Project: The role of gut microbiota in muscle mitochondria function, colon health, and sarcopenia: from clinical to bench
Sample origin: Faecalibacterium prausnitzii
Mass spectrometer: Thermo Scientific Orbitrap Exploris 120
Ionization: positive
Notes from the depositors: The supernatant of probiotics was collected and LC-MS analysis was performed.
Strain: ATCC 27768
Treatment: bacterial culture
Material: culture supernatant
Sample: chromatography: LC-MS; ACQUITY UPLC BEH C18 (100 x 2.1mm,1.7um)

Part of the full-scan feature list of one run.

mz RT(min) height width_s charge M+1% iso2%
820.0 2.30 3.4e5 5 - - -
538.2 2.30 3.1e5 9 - - -
715.4 2.30 2.9e5 3 - - -
798.0 2.30 2.6e5 6 - - -
83.0 2.30 2.4e5 3 - - -
652.4 2.30 2.4e5 6 - - -
827.0 2.30 2.3e5 7 - - -
572.3 2.31 2.0e6 3 1 35 -
467.2 2.31 1.1e6 3 1 26 -
418.2 2.31 9.8e5 3 - - -
255.2 2.31 8.9e5 3 - - -
597.4 2.31 7.5e5 7 - - -
594.3 2.31 5.2e5 5 1 50 -
393.2 2.31 3.4e5 4 - - -
819.5 2.31 3.4e5 10 - - -
759.5 2.31 3.0e5 5 - - -
730.4 2.31 2.4e5 7 - - -
123.1 2.32 3.3e6 5 - - -
181.1 2.32 7.6e5 4 - - -
1020.5 2.32 3.6e5 4 - - -
510.3 2.33 2.4e6 4 1 24 -
457.3 2.33 1.2e6 5 - - -
291.2 2.33 1.1e6 5 - - -
176.1 2.33 4.3e5 5 - - -
413.2 2.34 1.9e6 4 - - -
348.2 2.34 1.6e6 3 - - -
397.2 2.34 1.1e6 5 1 21 -
562.3 2.34 6.4e5 3 - - -
247.1 2.34 5.7e5 4 - - -
567.0 2.34 5.3e5 3 - - -
191.1 2.34 5.2e5 3 - - -
186.1 2.34 4.9e5 4 - - -
716.4 2.34 4.7e5 7 - - -
446.2 2.34 3.9e5 4 - - -
445.2 2.34 3.8e5 5 - - -
582.1 2.34 3.6e5 6 - - -
738.9 2.34 3.6e5 10 - - -
567.4 2.34 3.5e5 3 - - -
611.4 2.34 3.5e5 5 - - -
732.4 2.34 3.4e5 3 1 49 -
